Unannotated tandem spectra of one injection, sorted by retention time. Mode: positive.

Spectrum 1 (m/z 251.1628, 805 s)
<data>
  <Peak mass_to_charge="79.054" h="4"/>
  <Peak mass_to_charge="81.071" h="4"/>
  <Peak mass_to_charge="83.049" h="32"/>
  <Peak mass_to_charge="95.013" h="100"/>
  <Peak mass_to_charge="96.017" h="8"/>
  <Peak mass_to_charge="119.087" h="7"/>
  <Peak mass_to_charge="121.102" h="6"/>
  <Peak mass_to_charge="129.070" h="5"/>
  <Peak mass_to_charge="147.081" h="22"/>
  <Peak mass_to_charge="148.085" h="5"/>
</data>

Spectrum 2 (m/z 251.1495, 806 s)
<data>
  <Peak mass_to_charge="79.053" h="4"/>
  <Peak mass_to_charge="81.069" h="4"/>
  <Peak mass_to_charge="83.049" h="33"/>
  <Peak mass_to_charge="95.013" h="100"/>
  <Peak mass_to_charge="96.017" h="9"/>
  <Peak mass_to_charge="119.085" h="6"/>
  <Peak mass_to_charge="121.101" h="6"/>
  <Peak mass_to_charge="129.070" h="5"/>
  <Peak mass_to_charge="147.081" h="20"/>
  <Peak mass_to_charge="148.085" h="5"/>
</data>

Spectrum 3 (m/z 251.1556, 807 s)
<data>
  <Peak mass_to_charge="83.049" h="34"/>
  <Peak mass_to_charge="84.052" h="5"/>
  <Peak mass_to_charge="93.069" h="3"/>
  <Peak mass_to_charge="95.013" h="100"/>
  <Peak mass_to_charge="96.017" h="9"/>
  <Peak mass_to_charge="119.086" h="7"/>
  <Peak mass_to_charge="121.102" h="6"/>
  <Peak mass_to_charge="129.071" h="6"/>
  <Peak mass_to_charge="147.081" h="22"/>
  <Peak mass_to_charge="148.084" h="4"/>
</data>

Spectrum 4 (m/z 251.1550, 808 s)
<data>
  <Peak mass_to_charge="79.054" h="4"/>
  <Peak mass_to_charge="83.049" h="38"/>
  <Peak mass_to_charge="93.070" h="4"/>
  <Peak mass_to_charge="95.013" h="100"/>
  <Peak mass_to_charge="96.015" h="13"/>
  <Peak mass_to_charge="119.087" h="6"/>
  <Peak mass_to_charge="121.102" h="8"/>
  <Peak mass_to_charge="129.069" h="5"/>
  <Peak mass_to_charge="147.081" h="21"/>
  <Peak mass_to_charge="148.085" h="5"/>
</data>

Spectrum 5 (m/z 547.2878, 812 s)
<data>
  <Peak mass_to_charge="83.049" h="100"/>
  <Peak mass_to_charge="125.058" h="47"/>
  <Peak mass_to_charge="135.115" h="29"/>
  <Peak mass_to_charge="163.111" h="33"/>
  <Peak mass_to_charge="181.125" h="57"/>
  <Peak mass_to_charge="193.101" h="11"/>
  <Peak mass_to_charge="268.138" h="11"/>
  <Peak mass_to_charge="295.133" h="11"/>
  <Peak mass_to_charge="339.164" h="15"/>
  <Peak mass_to_charge="477.262" h="14"/>
</data>

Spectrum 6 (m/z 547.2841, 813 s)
<data>
  <Peak mass_to_charge="83.049" h="100"/>
  <Peak mass_to_charge="125.060" h="33"/>
  <Peak mass_to_charge="135.115" h="32"/>
  <Peak mass_to_charge="163.112" h="20"/>
  <Peak mass_to_charge="181.122" h="24"/>
  <Peak mass_to_charge="311.170" h="9"/>
  <Peak mass_to_charge="313.137" h="10"/>
  <Peak mass_to_charge="357.133" h="10"/>
  <Peak mass_to_charge="395.239" h="9"/>
  <Peak mass_to_charge="495.272" h="9"/>
</data>

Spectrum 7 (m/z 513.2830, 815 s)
<data>
  <Peak mass_to_charge="83.049" h="100"/>
  <Peak mass_to_charge="125.057" h="22"/>
  <Peak mass_to_charge="163.119" h="9"/>
  <Peak mass_to_charge="181.122" h="11"/>
  <Peak mass_to_charge="231.132" h="18"/>
  <Peak mass_to_charge="249.151" h="23"/>
  <Peak mass_to_charge="341.147" h="11"/>
  <Peak mass_to_charge="359.181" h="11"/>
  <Peak mass_to_charge="393.209" h="11"/>
  <Peak mass_to_charge="395.233" h="11"/>
</data>

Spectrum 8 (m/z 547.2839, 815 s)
<data>
  <Peak mass_to_charge="81.071" h="9"/>
  <Peak mass_to_charge="83.048" h="100"/>
  <Peak mass_to_charge="125.060" h="42"/>
  <Peak mass_to_charge="135.116" h="15"/>
  <Peak mass_to_charge="163.115" h="15"/>
  <Peak mass_to_charge="181.124" h="29"/>
  <Peak mass_to_charge="257.075" h="10"/>
  <Peak mass_to_charge="395.221" h="8"/>
  <Peak mass_to_charge="475.255" h="8"/>
  <Peak mass_to_charge="493.270" h="9"/>
</data>

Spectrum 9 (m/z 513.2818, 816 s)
<data>
  <Peak mass_to_charge="81.068" h="13"/>
  <Peak mass_to_charge="83.049" h="100"/>
  <Peak mass_to_charge="125.061" h="31"/>
  <Peak mass_to_charge="135.115" h="10"/>
  <Peak mass_to_charge="181.126" h="9"/>
  <Peak mass_to_charge="231.140" h="21"/>
  <Peak mass_to_charge="249.148" h="36"/>
  <Peak mass_to_charge="341.133" h="15"/>
  <Peak mass_to_charge="341.169" h="13"/>
  <Peak mass_to_charge="393.208" h="9"/>
</data>

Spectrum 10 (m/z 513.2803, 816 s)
<data>
  <Peak mass_to_charge="81.068" h="16"/>
  <Peak mass_to_charge="83.049" h="100"/>
  <Peak mass_to_charge="125.062" h="50"/>
  <Peak mass_to_charge="135.115" h="15"/>
  <Peak mass_to_charge="163.111" h="12"/>
  <Peak mass_to_charge="181.119" h="23"/>
  <Peak mass_to_charge="231.142" h="11"/>
  <Peak mass_to_charge="249.146" h="52"/>
  <Peak mass_to_charge="315.160" h="24"/>
  <Peak mass_to_charge="341.140" h="27"/>
</data>

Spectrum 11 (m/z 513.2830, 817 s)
<data>
  <Peak mass_to_charge="83.050" h="100"/>
  <Peak mass_to_charge="125.059" h="31"/>
  <Peak mass_to_charge="163.111" h="17"/>
  <Peak mass_to_charge="181.125" h="9"/>
  <Peak mass_to_charge="231.147" h="9"/>
  <Peak mass_to_charge="249.148" h="35"/>
  <Peak mass_to_charge="267.106" h="9"/>
  <Peak mass_to_charge="285.075" h="9"/>
  <Peak mass_to_charge="341.134" h="28"/>
  <Peak mass_to_charge="342.141" h="11"/>
</data>

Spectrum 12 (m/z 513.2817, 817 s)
<data>
  <Peak mass_to_charge="83.049" h="100"/>
  <Peak mass_to_charge="125.062" h="24"/>
  <Peak mass_to_charge="135.119" h="8"/>
  <Peak mass_to_charge="163.115" h="10"/>
  <Peak mass_to_charge="181.118" h="8"/>
  <Peak mass_to_charge="231.139" h="7"/>
  <Peak mass_to_charge="249.151" h="18"/>
  <Peak mass_to_charge="303.087" h="9"/>
  <Peak mass_to_charge="315.152" h="8"/>
  <Peak mass_to_charge="341.139" h="13"/>
</data>

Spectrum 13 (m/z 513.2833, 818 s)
<data>
  <Peak mass_to_charge="81.072" h="9"/>
  <Peak mass_to_charge="83.049" h="100"/>
  <Peak mass_to_charge="84.052" h="10"/>
  <Peak mass_to_charge="125.061" h="58"/>
  <Peak mass_to_charge="135.118" h="17"/>
  <Peak mass_to_charge="163.108" h="13"/>
  <Peak mass_to_charge="181.124" h="15"/>
  <Peak mass_to_charge="231.137" h="14"/>
  <Peak mass_to_charge="249.149" h="40"/>
  <Peak mass_to_charge="341.134" h="15"/>
</data>

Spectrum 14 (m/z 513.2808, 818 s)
<data>
  <Peak mass_to_charge="83.049" h="100"/>
  <Peak mass_to_charge="121.100" h="9"/>
  <Peak mass_to_charge="125.060" h="46"/>
  <Peak mass_to_charge="135.122" h="16"/>
  <Peak mass_to_charge="163.113" h="12"/>
  <Peak mass_to_charge="181.127" h="13"/>
  <Peak mass_to_charge="231.140" h="15"/>
  <Peak mass_to_charge="249.146" h="39"/>
  <Peak mass_to_charge="315.157" h="11"/>
  <Peak mass_to_charge="341.139" h="14"/>
</data>

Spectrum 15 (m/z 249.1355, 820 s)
<data>
  <Peak mass_to_charge="81.070" h="4"/>
  <Peak mass_to_charge="83.049" h="33"/>
  <Peak mass_to_charge="91.054" h="3"/>
  <Peak mass_to_charge="93.070" h="3"/>
  <Peak mass_to_charge="95.013" h="100"/>
  <Peak mass_to_charge="96.017" h="4"/>
  <Peak mass_to_charge="119.086" h="7"/>
  <Peak mass_to_charge="121.102" h="6"/>
  <Peak mass_to_charge="129.070" h="5"/>
  <Peak mass_to_charge="147.081" h="23"/>
</data>

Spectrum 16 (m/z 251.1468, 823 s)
<data>
  <Peak mass_to_charge="81.069" h="5"/>
  <Peak mass_to_charge="83.049" h="38"/>
  <Peak mass_to_charge="84.052" h="4"/>
  <Peak mass_to_charge="95.013" h="100"/>
  <Peak mass_to_charge="96.016" h="11"/>
  <Peak mass_to_charge="119.086" h="7"/>
  <Peak mass_to_charge="121.101" h="8"/>
  <Peak mass_to_charge="129.070" h="4"/>
  <Peak mass_to_charge="147.079" h="21"/>
  <Peak mass_to_charge="148.083" h="4"/>
</data>

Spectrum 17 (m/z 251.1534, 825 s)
<data>
  <Peak mass_to_charge="79.054" h="6"/>
  <Peak mass_to_charge="81.070" h="6"/>
  <Peak mass_to_charge="83.049" h="38"/>
  <Peak mass_to_charge="95.013" h="100"/>
  <Peak mass_to_charge="96.016" h="14"/>
  <Peak mass_to_charge="119.086" h="8"/>
  <Peak mass_to_charge="121.101" h="6"/>
  <Peak mass_to_charge="129.069" h="4"/>
  <Peak mass_to_charge="147.081" h="23"/>
  <Peak mass_to_charge="148.084" h="6"/>
</data>

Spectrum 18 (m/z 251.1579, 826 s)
<data>
  <Peak mass_to_charge="79.053" h="4"/>
  <Peak mass_to_charge="83.049" h="30"/>
  <Peak mass_to_charge="93.070" h="4"/>
  <Peak mass_to_charge="95.013" h="100"/>
  <Peak mass_to_charge="96.016" h="10"/>
  <Peak mass_to_charge="119.086" h="7"/>
  <Peak mass_to_charge="121.101" h="6"/>
  <Peak mass_to_charge="129.070" h="4"/>
  <Peak mass_to_charge="147.081" h="22"/>
  <Peak mass_to_charge="148.084" h="4"/>
</data>

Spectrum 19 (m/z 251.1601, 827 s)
<data>
  <Peak mass_to_charge="81.070" h="4"/>
  <Peak mass_to_charge="83.049" h="30"/>
  <Peak mass_to_charge="93.069" h="3"/>
  <Peak mass_to_charge="95.013" h="100"/>
  <Peak mass_to_charge="96.015" h="9"/>
  <Peak mass_to_charge="119.086" h="7"/>
  <Peak mass_to_charge="121.102" h="6"/>
  <Peak mass_to_charge="129.070" h="5"/>
  <Peak mass_to_charge="147.081" h="19"/>
  <Peak mass_to_charge="148.082" h="4"/>
</data>

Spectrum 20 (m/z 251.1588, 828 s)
<data>
  <Peak mass_to_charge="81.070" h="4"/>
  <Peak mass_to_charge="83.049" h="24"/>
  <Peak mass_to_charge="85.065" h="3"/>
  <Peak mass_to_charge="95.013" h="100"/>
  <Peak mass_to_charge="96.017" h="8"/>
  <Peak mass_to_charge="119.086" h="5"/>
  <Peak mass_to_charge="121.101" h="5"/>
  <Peak mass_to_charge="147.080" h="17"/>
  <Peak mass_to_charge="148.084" h="4"/>
  <Peak mass_to_charge="151.076" h="3"/>
</data>

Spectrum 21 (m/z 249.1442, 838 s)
<data>
  <Peak mass_to_charge="81.070" h="3"/>
  <Peak mass_to_charge="83.049" h="21"/>
  <Peak mass_to_charge="85.065" h="3"/>
  <Peak mass_to_charge="95.013" h="100"/>
  <Peak mass_to_charge="96.016" h="3"/>
  <Peak mass_to_charge="119.085" h="4"/>
  <Peak mass_to_charge="121.102" h="4"/>
  <Peak mass_to_charge="129.069" h="3"/>
  <Peak mass_to_charge="147.081" h="14"/>
  <Peak mass_to_charge="151.074" h="2"/>
</data>

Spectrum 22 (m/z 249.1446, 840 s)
<data>
  <Peak mass_to_charge="81.071" h="3"/>
  <Peak mass_to_charge="83.049" h="23"/>
  <Peak mass_to_charge="91.055" h="2"/>
  <Peak mass_to_charge="93.070" h="3"/>
  <Peak mass_to_charge="95.013" h="100"/>
  <Peak mass_to_charge="96.016" h="4"/>
  <Peak mass_to_charge="119.085" h="4"/>
  <Peak mass_to_charge="121.101" h="5"/>
  <Peak mass_to_charge="129.070" h="3"/>
  <Peak mass_to_charge="147.081" h="16"/>
</data>

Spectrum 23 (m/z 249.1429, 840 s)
<data>
  <Peak mass_to_charge="79.054" h="3"/>
  <Peak mass_to_charge="81.070" h="3"/>
  <Peak mass_to_charge="83.049" h="24"/>
  <Peak mass_to_charge="95.013" h="100"/>
  <Peak mass_to_charge="96.016" h="4"/>
  <Peak mass_to_charge="119.085" h="5"/>
  <Peak mass_to_charge="121.102" h="4"/>
  <Peak mass_to_charge="129.069" h="4"/>
  <Peak mass_to_charge="147.080" h="17"/>
  <Peak mass_to_charge="151.076" h="3"/>
</data>

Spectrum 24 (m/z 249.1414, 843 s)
<data>
  <Peak mass_to_charge="79.055" h="4"/>
  <Peak mass_to_charge="81.071" h="4"/>
  <Peak mass_to_charge="83.049" h="25"/>
  <Peak mass_to_charge="91.054" h="3"/>
  <Peak mass_to_charge="95.013" h="100"/>
  <Peak mass_to_charge="96.015" h="4"/>
  <Peak mass_to_charge="119.085" h="7"/>
  <Peak mass_to_charge="121.102" h="6"/>
  <Peak mass_to_charge="129.071" h="4"/>
  <Peak mass_to_charge="147.081" h="19"/>
</data>

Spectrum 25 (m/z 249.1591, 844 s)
<data>
  <Peak mass_to_charge="81.069" h="3"/>
  <Peak mass_to_charge="83.049" h="29"/>
  <Peak mass_to_charge="91.053" h="3"/>
  <Peak mass_to_charge="93.070" h="4"/>
  <Peak mass_to_charge="95.013" h="100"/>
  <Peak mass_to_charge="96.016" h="5"/>
  <Peak mass_to_charge="119.085" h="6"/>
  <Peak mass_to_charge="121.101" h="5"/>
  <Peak mass_to_charge="129.070" h="3"/>
  <Peak mass_to_charge="147.080" h="19"/>
</data>

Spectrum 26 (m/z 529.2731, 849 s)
<data>
  <Peak mass_to_charge="83.048" h="100"/>
  <Peak mass_to_charge="95.085" h="12"/>
  <Peak mass_to_charge="121.103" h="9"/>
  <Peak mass_to_charge="125.060" h="53"/>
  <Peak mass_to_charge="135.119" h="19"/>
  <Peak mass_to_charge="163.112" h="21"/>
  <Peak mass_to_charge="179.070" h="10"/>
  <Peak mass_to_charge="181.119" h="22"/>
  <Peak mass_to_charge="393.216" h="9"/>
  <Peak mass_to_charge="477.269" h="9"/>
</data>

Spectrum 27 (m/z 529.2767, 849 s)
<data>
  <Peak mass_to_charge="83.049" h="100"/>
  <Peak mass_to_charge="84.055" h="10"/>
  <Peak mass_to_charge="125.060" h="58"/>
  <Peak mass_to_charge="135.116" h="27"/>
  <Peak mass_to_charge="163.111" h="24"/>
  <Peak mass_to_charge="181.120" h="31"/>
  <Peak mass_to_charge="231.096" h="11"/>
  <Peak mass_to_charge="231.138" h="8"/>
  <Peak mass_to_charge="233.083" h="10"/>
  <Peak mass_to_charge="313.141" h="17"/>
</data>

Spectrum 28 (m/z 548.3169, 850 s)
<data>
  <Peak mass_to_charge="83.050" h="100"/>
  <Peak mass_to_charge="125.059" h="38"/>
  <Peak mass_to_charge="135.117" h="23"/>
  <Peak mass_to_charge="163.108" h="10"/>
  <Peak mass_to_charge="181.124" h="47"/>
  <Peak mass_to_charge="182.118" h="11"/>
  <Peak mass_to_charge="295.134" h="13"/>
  <Peak mass_to_charge="313.138" h="14"/>
  <Peak mass_to_charge="477.258" h="12"/>
  <Peak mass_to_charge="495.256" h="14"/>
</data>

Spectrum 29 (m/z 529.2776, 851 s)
<data>
  <Peak mass_to_charge="83.049" h="100"/>
  <Peak mass_to_charge="125.060" h="41"/>
  <Peak mass_to_charge="135.114" h="20"/>
  <Peak mass_to_charge="163.112" h="23"/>
  <Peak mass_to_charge="181.123" h="35"/>
  <Peak mass_to_charge="225.133" h="10"/>
  <Peak mass_to_charge="231.095" h="14"/>
  <Peak mass_to_charge="311.170" h="12"/>
  <Peak mass_to_charge="313.140" h="13"/>
  <Peak mass_to_charge="433.274" h="13"/>
</data>

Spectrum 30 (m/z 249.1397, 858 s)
<data>
  <Peak mass_to_charge="79.054" h="4"/>
  <Peak mass_to_charge="81.070" h="4"/>
  <Peak mass_to_charge="83.049" h="32"/>
  <Peak mass_to_charge="93.070" h="4"/>
  <Peak mass_to_charge="95.013" h="100"/>
  <Peak mass_to_charge="96.016" h="4"/>
  <Peak mass_to_charge="119.086" h="8"/>
  <Peak mass_to_charge="121.101" h="6"/>
  <Peak mass_to_charge="129.069" h="5"/>
  <Peak mass_to_charge="147.080" h="23"/>
</data>

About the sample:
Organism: Eremophila buirchellii
Mass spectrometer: micrOTOF-Q II
Study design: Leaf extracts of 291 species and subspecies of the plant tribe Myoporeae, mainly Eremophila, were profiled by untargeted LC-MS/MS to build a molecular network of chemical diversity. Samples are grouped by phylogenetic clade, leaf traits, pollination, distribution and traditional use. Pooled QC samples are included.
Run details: setting: eremean; material: leaf extract; phylogenetic clade: h10
Study: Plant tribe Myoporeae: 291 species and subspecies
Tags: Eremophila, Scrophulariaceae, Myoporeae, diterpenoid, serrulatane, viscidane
